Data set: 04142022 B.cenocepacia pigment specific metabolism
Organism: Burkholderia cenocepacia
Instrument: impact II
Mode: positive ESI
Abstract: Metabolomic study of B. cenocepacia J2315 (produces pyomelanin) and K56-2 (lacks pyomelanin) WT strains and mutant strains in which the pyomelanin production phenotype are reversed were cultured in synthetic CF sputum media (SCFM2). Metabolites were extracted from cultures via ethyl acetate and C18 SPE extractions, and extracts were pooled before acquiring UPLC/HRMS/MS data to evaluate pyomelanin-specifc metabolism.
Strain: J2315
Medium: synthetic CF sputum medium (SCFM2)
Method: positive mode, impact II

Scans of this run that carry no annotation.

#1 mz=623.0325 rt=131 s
m/z,Relative intensity
125.9917,19.5
269.9372,11.7
289.9438,13.3
291.9368,12.9
329.9561,12.9
331.9545,31.2
351.9601,19.7
353.9550,13.3
393.9717,50.6
413.9778,34.4
415.9740,24.7
455.9876,29.6
457.9829,12.2
475.9940,33.8
477.9907,42.2
540.0074,83.8
558.0168,30.2
623.0316,100.0

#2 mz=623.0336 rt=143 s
m/z,Relative intensity
125.9916,11.8
289.9431,15.5
290.9258,11.3
291.9383,12.3
331.9536,28.2
351.9607,15.7
393.9723,37.1
395.9670,11.9
413.9783,23.8
415.9724,22.7
455.9893,22.9
457.9846,10.2
475.9933,31.6
477.9897,40.2
540.0056,72.1
541.0090,12.2
558.0167,27.1
623.0315,100.0

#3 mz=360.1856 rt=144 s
m/z,Relative intensity
72.0800,6.3
129.1017,4.3
129.1384,4.5
137.0233,100.0
138.0280,6.1
146.1662,4.7
194.0815,60.4
195.0849,6.2
285.1456,5.4
360.1851,34.2

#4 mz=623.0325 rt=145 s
m/z,Relative intensity
125.9914,10.3
269.9368,9.5
289.9423,20.4
291.9405,10.7
309.9508,10.6
331.9539,31.9
351.9604,17.8
373.9651,10.3
393.9715,33.9
413.9778,19.8
415.9727,15.6
455.9888,28.3
475.9940,26.7
477.9895,37.8
540.0060,74.4
541.0118,10.5
558.0157,29.2
623.0319,100.0

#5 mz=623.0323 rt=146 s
m/z,Relative intensity
125.9909,11.7
269.9379,11.5
289.9448,13.6
290.9296,10.4
291.9389,9.9
331.9554,21.7
351.9601,23.0
393.9719,45.0
395.9652,9.0
413.9768,25.6
415.9728,23.2
455.9886,29.7
475.9947,30.8
477.9915,46.1
540.0054,82.0
541.0092,9.9
558.0182,29.9
623.0326,100.0

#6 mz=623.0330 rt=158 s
m/z,Relative intensity
125.9911,9.3
269.9388,10.4
289.9431,16.3
290.9275,9.6
331.9550,21.2
351.9607,17.8
353.9579,8.5
373.9655,9.8
393.9709,34.2
413.9762,23.1
415.9748,16.1
455.9880,25.6
475.9931,25.5
477.9892,33.6
540.0059,64.9
541.0095,8.7
558.0175,19.5
623.0320,100.0

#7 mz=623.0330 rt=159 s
m/z,Relative intensity
125.9911,11.9
186.9635,11.0
274.9322,12.0
289.9432,20.5
291.9373,10.8
329.9592,13.8
331.9551,25.0
351.9607,16.4
393.9712,44.6
413.9770,27.3
415.9731,21.8
455.9880,31.0
457.9875,13.8
475.9940,34.7
477.9896,46.7
540.0064,83.5
558.0170,34.2
623.0325,100.0

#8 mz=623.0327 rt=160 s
m/z,Relative intensity
125.9913,10.7
269.9392,12.5
289.9439,14.9
290.9257,9.9
329.9587,9.9
331.9547,20.7
333.9482,8.0
351.9614,16.8
373.9643,8.9
393.9702,37.2
413.9777,22.6
415.9717,23.6
455.9886,33.7
475.9935,24.2
477.9897,35.1
540.0062,66.9
558.0178,24.1
623.0303,100.0

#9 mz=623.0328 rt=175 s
m/z,Relative intensity
269.9367,12.6
289.9443,18.5
291.9384,10.7
331.9547,24.1
333.9519,10.1
351.9606,23.8
393.9705,37.0
395.9681,9.5
413.9757,18.9
415.9727,23.2
455.9859,23.3
457.9818,9.4
475.9940,31.9
477.9912,45.7
540.0071,83.0
541.0115,11.0
558.0186,29.7
623.0318,100.0

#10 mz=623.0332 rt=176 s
m/z,Relative intensity
125.9916,11.2
269.9389,10.3
289.9428,12.8
290.9271,9.3
291.9396,10.2
331.9534,19.3
351.9614,16.8
393.9706,39.5
413.9773,20.2
415.9728,13.4
455.9885,26.7
457.9802,9.0
475.9945,31.6
477.9901,37.2
540.0061,71.3
541.0104,8.7
558.0188,31.9
623.0316,100.0

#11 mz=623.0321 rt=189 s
m/z,Relative intensity
125.9906,9.8
269.9374,9.8
289.9438,16.1
290.9283,10.8
291.9382,10.4
331.9543,22.1
351.9604,14.3
353.9568,11.0
393.9708,40.2
413.9753,16.8
415.9727,16.4
455.9889,22.0
457.9838,9.3
475.9934,28.1
477.9892,39.0
540.0073,72.0
558.0168,25.3
623.0315,100.0

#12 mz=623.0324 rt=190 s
m/z,Relative intensity
125.9911,11.2
269.9372,11.3
289.9436,16.1
331.9537,20.0
333.9516,9.2
351.9598,18.1
353.9555,10.0
393.9722,35.6
413.9760,20.8
415.9743,14.7
455.9865,25.3
457.9830,10.7
475.9953,27.9
477.9897,41.7
540.0055,75.6
541.0099,9.8
558.0172,23.6
623.0320,100.0

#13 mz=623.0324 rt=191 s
m/z,Relative intensity
269.9352,10.8
289.9432,18.5
290.9278,12.1
291.9370,11.2
331.9545,21.0
333.9489,10.6
351.9607,16.3
353.9565,12.6
393.9713,38.4
413.9782,24.4
415.9735,20.4
455.9883,26.1
475.9934,37.2
477.9891,42.8
540.0063,77.9
541.0069,10.6
558.0185,28.6
623.0314,100.0

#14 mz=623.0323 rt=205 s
m/z,Relative intensity
125.9910,8.5
269.9367,9.8
289.9431,12.6
290.9268,10.6
331.9543,21.0
333.9504,8.1
351.9608,12.9
353.9545,7.7
393.9709,29.1
413.9784,18.7
415.9735,17.5
455.9866,24.3
475.9932,27.1
477.9887,36.2
540.0067,62.8
541.0068,7.5
558.0153,24.8
623.0309,100.0

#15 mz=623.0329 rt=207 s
m/z,Relative intensity
269.9372,8.6
287.9469,10.6
289.9426,18.6
290.9281,7.6
329.9576,9.7
331.9557,23.8
333.9484,7.1
351.9606,14.0
353.9540,7.6
393.9713,34.2
413.9773,20.6
415.9749,19.6
455.9883,22.2
475.9939,26.5
477.9916,37.9
540.0067,69.9
558.0170,18.8
623.0299,100.0

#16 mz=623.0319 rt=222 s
m/z,Relative intensity
125.9907,14.1
269.9359,11.7
287.9476,9.3
289.9429,14.8
290.9273,12.3
291.9388,8.3
331.9554,21.5
351.9600,15.3
393.9717,37.4
413.9778,24.3
415.9727,19.8
455.9875,23.5
475.9948,33.4
477.9895,41.0
540.0063,74.9
541.0115,11.2
558.0160,28.7
623.0325,100.0

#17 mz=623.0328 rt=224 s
m/z,Relative intensity
289.9451,11.9
290.9295,10.0
291.9408,9.7
331.9546,23.7
333.9500,11.9
351.9608,18.1
353.9547,10.3
373.9677,12.4
393.9702,38.8
413.9801,25.2
415.9727,15.5
455.9865,28.6
457.9826,9.9
475.9938,21.2
477.9905,38.2
540.0059,75.7
558.0179,23.9
623.0320,100.0

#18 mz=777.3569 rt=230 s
m/z,Relative intensity
287.1305,33.6
356.1485,5.6
374.1621,14.1
777.3560,100.0

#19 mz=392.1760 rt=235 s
m/z,Relative intensity
70.0641,36.7
390.1834,91.6
392.1754,100.0

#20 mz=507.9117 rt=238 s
m/z,Relative intensity
86.0599,18.2
354.1375,5.7
381.1846,100.0
381.6867,43.5
382.1863,6.9
443.1842,4.4
489.1903,8.4

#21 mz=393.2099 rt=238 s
m/z,Relative intensity
392.1755,13.6
392.6796,5.0
393.2100,100.0

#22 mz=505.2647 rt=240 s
m/z,Relative intensity
86.0591,13.4
354.1376,5.4
381.1845,100.0
381.6868,29.6
382.1884,6.8
489.1877,10.9

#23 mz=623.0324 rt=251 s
m/z,Relative intensity
125.9910,11.3
269.9358,14.0
289.9446,14.7
290.9288,12.5
291.9403,13.8
331.9532,24.8
351.9596,14.4
393.9710,31.7
413.9766,26.5
415.9732,18.1
455.9864,34.7
457.9848,10.3
475.9931,33.9
477.9906,41.7
540.0070,80.5
541.0049,10.1
558.0171,29.5
623.0317,100.0

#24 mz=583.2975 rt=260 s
m/z,Relative intensity
128.0702,4.3
159.1126,12.6
187.1071,4.6
232.1187,100.0
233.1224,11.3
352.1867,6.3

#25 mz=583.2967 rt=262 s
m/z,Relative intensity
104.0702,4.4
128.0694,4.5
159.1127,12.6
187.1075,5.0
232.1181,100.0
233.1221,13.8
352.1894,7.9

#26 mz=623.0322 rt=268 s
m/z,Relative intensity
125.9907,12.0
269.9365,11.5
287.9475,11.0
289.9434,15.2
290.9271,14.7
309.9515,9.2
329.9594,10.5
331.9545,25.2
351.9598,10.4
393.9699,39.5
413.9765,35.5
415.9715,20.5
455.9873,32.1
475.9929,38.2
477.9900,45.2
540.0061,73.6
558.0172,32.7
623.0305,100.0

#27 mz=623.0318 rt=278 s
m/z,Relative intensity
269.9377,11.9
289.9438,11.6
290.9278,10.8
329.9598,9.8
331.9548,22.3
347.1084,16.6
351.9602,19.0
353.9561,8.1
373.9639,8.6
393.9700,33.2
413.9775,23.3
415.9713,21.7
455.9894,17.9
475.9940,25.1
477.9892,39.4
540.0071,66.8
558.0189,20.5
623.0305,100.0

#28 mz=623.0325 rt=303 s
m/z,Relative intensity
125.9914,10.2
269.9379,12.1
289.9441,12.5
329.9584,8.7
331.9539,17.0
333.9485,7.9
351.9593,19.0
393.9703,30.1
395.9680,7.9
413.9763,16.4
415.9724,19.6
455.9867,27.2
475.9932,23.3
477.9887,33.8
540.0066,69.5
541.0092,9.0
558.0181,24.0
623.0309,100.0

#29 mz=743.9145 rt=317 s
m/z,Relative intensity
84.0799,5.5
129.1015,35.8
578.3076,12.9
578.8140,6.8
743.9118,100.0

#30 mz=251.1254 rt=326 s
m/z,Relative intensity
202.0487,3.7
251.1256,100.0

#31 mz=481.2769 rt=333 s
m/z,Relative intensity
86.0948,10.7
120.0810,6.3
136.0751,6.5
200.1068,4.6
251.1254,100.0
252.1298,14.9
253.1412,88.6
254.1454,6.3

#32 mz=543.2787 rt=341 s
m/z,Relative intensity
70.0647,4.6
127.0365,7.3
209.0785,52.7
210.0837,5.2
251.1258,6.5
313.1261,100.0
314.1289,15.2
315.1343,5.4
429.2307,4.8

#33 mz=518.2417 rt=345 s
m/z,Relative intensity
86.0961,4.2
112.1111,6.3
251.1283,8.1
253.1409,5.4
273.0648,15.7
288.0893,100.0
289.0916,18.7

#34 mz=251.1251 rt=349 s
m/z,Relative intensity
202.0495,2.0
251.1252,100.0

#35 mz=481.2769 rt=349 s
m/z,Relative intensity
251.1255,100.0
252.1283,16.3
253.1405,24.0

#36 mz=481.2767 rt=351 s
m/z,Relative intensity
251.1254,100.0
252.1290,16.4
253.1412,42.0

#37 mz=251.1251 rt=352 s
m/z,Relative intensity
202.0506,1.6
251.1252,100.0

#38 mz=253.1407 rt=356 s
m/z,Relative intensity
251.1259,17.8
253.1412,100.0

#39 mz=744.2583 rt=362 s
m/z,Relative intensity
171.0768,6.6
179.0815,100.0
180.0835,13.0
193.0608,18.5
194.0573,8.3
196.1078,54.8
197.1109,4.7
211.0711,50.4
221.0567,6.5
239.0676,12.2
416.1585,10.0
434.1678,33.4
462.1624,68.3
463.1649,14.3
669.2234,21.6
670.2298,8.2
744.2602,22.5

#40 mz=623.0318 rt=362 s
m/z,Relative intensity
86.0955,9.3
125.9912,11.4
187.1429,9.7
269.9387,16.5
289.9434,12.3
291.9391,11.1
331.9543,20.9
333.9492,9.2
351.9582,13.5
393.9701,37.0
413.9767,21.8
415.9716,18.5
455.9897,25.8
475.9938,25.4
477.9901,37.9
540.0067,71.9
558.0164,27.5
623.0312,100.0

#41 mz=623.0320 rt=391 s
m/z,Relative intensity
125.9906,10.8
269.9372,14.3
278.1717,12.3
289.9443,16.1
331.9546,27.2
351.9611,14.9
393.9707,40.7
413.9765,27.6
415.9712,16.9
455.9879,23.5
457.9819,11.5
475.9946,36.1
477.9899,38.5
540.0066,88.7
558.0170,32.3
623.0300,100.0

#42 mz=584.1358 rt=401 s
m/z,Relative intensity
187.0562,7.0
216.0795,4.5
279.1572,16.1
326.2303,100.0
327.2333,21.0
328.2373,4.9
562.1255,5.4
566.1266,5.4
574.1245,6.7
575.1304,11.9
575.6323,8.2

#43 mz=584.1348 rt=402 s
m/z,Relative intensity
187.0546,7.2
279.1575,18.2
326.2302,100.0
327.2337,20.5
562.1215,4.7
566.6292,5.0
573.1144,5.4
574.1191,11.3
575.1280,12.4
576.1313,5.6

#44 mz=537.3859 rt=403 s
m/z,Relative intensity
234.1460,30.2
279.1567,10.0
281.0995,5.2
326.2299,100.0
327.2341,17.7
349.2108,13.0

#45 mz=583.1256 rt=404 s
m/z,Relative intensity
187.0528,7.4
226.0117,5.0
277.1405,5.1
279.1573,33.7
326.2300,100.0
327.2341,18.7
561.1172,6.1
573.1151,16.2
573.6189,7.6
574.1214,21.4
574.6230,11.6
575.1243,14.6
575.6263,5.2
583.1284,10.9

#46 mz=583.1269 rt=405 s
m/z,Relative intensity
277.1407,7.7
278.1451,5.5
279.1564,40.7
326.2303,100.0
327.2346,23.1
561.1149,6.2
573.1166,17.7
573.6154,7.2
574.1197,18.6
574.6215,13.6
575.1189,8.5
583.1271,8.9

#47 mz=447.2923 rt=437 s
m/z,Relative intensity
69.0327,5.4
136.0609,5.4
137.0453,37.2
155.0691,5.5
447.2921,100.0

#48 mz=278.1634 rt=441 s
m/z,Relative intensity
79.0534,35.7
81.0691,74.5
93.0692,65.8
95.0849,48.4
109.1009,37.3
121.1005,45.7
135.1168,45.5
149.0228,100.0

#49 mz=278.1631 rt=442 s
m/z,Relative intensity
81.0688,74.2
93.0684,55.4
95.0844,82.5
107.0847,41.8
135.1160,43.2
149.0228,100.0
223.1689,48.6

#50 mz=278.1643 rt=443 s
m/z,Relative intensity
81.0690,79.5
93.0697,59.8
95.0847,49.8
107.0848,40.7
149.0226,100.0

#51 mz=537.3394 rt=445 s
m/z,Relative intensity
279.1563,100.0
280.1600,16.9
281.1718,36.7

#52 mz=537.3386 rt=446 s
m/z,Relative intensity
279.1564,100.0
280.1604,19.9
281.1716,17.1

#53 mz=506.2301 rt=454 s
m/z,Relative intensity
74.0587,8.3
151.0490,6.6
153.0655,26.3
166.0493,35.0
184.0602,20.9
196.1080,47.8
209.0916,100.0
210.0942,13.0
226.1186,28.3
236.1391,31.6
237.0872,9.1
254.1133,18.3
282.1447,42.6
283.1489,9.3
351.6641,16.5
365.6606,13.7
477.2068,16.7
506.2315,17.5

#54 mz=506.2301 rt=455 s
m/z,Relative intensity
110.0233,5.6
151.0493,6.7
153.0656,20.4
166.0494,28.1
167.0809,4.7
184.0600,23.1
196.1077,46.4
197.1101,5.1
209.0916,100.0
210.0953,11.5
226.1184,22.9
236.1395,22.8
237.0853,5.6
254.1140,13.9
282.1443,25.3
365.6606,5.2
477.2083,9.9
506.2299,7.2

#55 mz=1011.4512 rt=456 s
m/z,Relative intensity
196.1080,10.1
209.0918,22.7
224.1022,9.5
226.1181,27.1
236.1035,10.2
237.0867,8.5
250.1179,4.5
254.1132,37.8
255.1166,4.5
282.1451,4.4
308.1601,10.1
376.1601,4.6
431.2031,4.9
449.2143,36.8
450.2175,9.0
459.1992,6.9
477.2096,10.2
1011.4501,100.0

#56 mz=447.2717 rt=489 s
m/z,Relative intensity
84.0430,5.2
130.0506,9.2
137.0465,6.2
148.0601,14.3
235.1306,100.0
236.1340,12.5
410.2917,7.9

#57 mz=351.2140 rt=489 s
m/z,Relative intensity
349.1974,16.7
351.2147,100.0

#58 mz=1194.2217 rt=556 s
m/z,Relative intensity
1086.1251,7.8
1087.1289,5.5
1088.1234,3.7
1118.1541,7.3
1119.1555,4.1
1143.1855,7.6
1144.1807,4.3
1161.1952,18.7
1162.1943,11.7
1163.1947,8.9
1164.1941,4.4
1175.2128,6.8
1177.2126,4.1
1194.2230,100.0

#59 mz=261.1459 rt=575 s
m/z,Relative intensity
183.0912,4.5
261.1461,100.0

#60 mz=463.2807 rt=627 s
m/z,Relative intensity
74.0586,12.3
147.0751,23.4
351.2272,18.7
377.2382,17.7
395.2513,100.0
438.2280,23.7
463.2794,99.7

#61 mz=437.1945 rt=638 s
m/z,Relative intensity
70.0275,7.2
90.0548,5.1
159.0769,14.9
350.2331,4.2
437.1939,100.0

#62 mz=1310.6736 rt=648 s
m/z,Relative intensity
1309.6708,100.0
1310.6726,78.4

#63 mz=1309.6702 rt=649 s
m/z,Relative intensity
663.3539,1.8
1309.6711,100.0

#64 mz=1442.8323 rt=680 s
m/z,Relative intensity
1195.6991,3.9
1381.7777,4.8
1442.8297,100.0

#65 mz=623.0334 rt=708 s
m/z,Relative intensity
125.9922,15.6
269.9375,14.3
287.9478,17.3
289.9431,14.1
331.9541,24.2
351.9608,19.0
393.9718,33.4
413.9796,27.0
415.9738,24.2
455.9880,26.1
475.9926,28.1
477.9912,39.3
540.0066,65.5
558.0156,27.5
623.0300,100.0

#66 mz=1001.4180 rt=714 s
m/z,Relative intensity
367.1365,3.5
453.1751,4.5
1001.4185,100.0

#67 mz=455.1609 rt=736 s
m/z,Relative intensity
107.0851,3.9
119.0856,6.2
455.1595,100.0

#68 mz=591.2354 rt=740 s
m/z,Relative intensity
195.0633,6.7
281.0996,17.0
367.1347,12.6
453.1719,6.0
591.2325,100.0

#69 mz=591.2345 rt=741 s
m/z,Relative intensity
195.0639,8.4
213.0727,4.7
281.0993,18.4
367.1390,7.7
453.1744,7.9
591.2333,100.0

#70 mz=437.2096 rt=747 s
m/z,Relative intensity
149.0236,9.5
177.0019,8.3
186.0071,10.5
195.0134,21.3
204.0182,19.4
204.9814,18.3
217.0540,12.8
222.9924,11.5
235.0647,13.4
251.0752,8.3
253.0755,8.8
261.0439,23.5
279.0545,24.5
279.1071,15.2
297.0657,24.7
298.1329,28.3
307.1389,65.6
437.2068,100.0

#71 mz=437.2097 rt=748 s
m/z,Relative intensity
167.9965,9.2
177.0026,8.1
186.0076,14.3
195.0130,24.2
204.0188,9.6
204.9809,18.1
217.0535,10.6
222.9914,15.7
235.0640,14.3
241.0015,8.7
253.0763,9.3
261.0438,26.3
279.0541,27.1
279.1078,20.3
297.0649,25.6
298.1334,27.8
307.1385,70.9
437.2082,100.0

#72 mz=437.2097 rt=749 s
m/z,Relative intensity
167.9972,10.5
177.0017,9.7
186.0075,11.0
195.0128,19.8
204.0188,9.7
204.9814,18.4
217.0537,11.3
222.9917,12.7
235.0637,15.8
241.0026,9.8
261.0434,32.8
270.1010,10.0
279.0546,28.8
279.1067,21.2
297.0651,27.7
298.1324,29.2
307.1381,68.4
437.2081,100.0

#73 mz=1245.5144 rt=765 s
m/z,Relative intensity
1245.5131,100.0

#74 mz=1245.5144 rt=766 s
m/z,Relative intensity
1245.5120,100.0
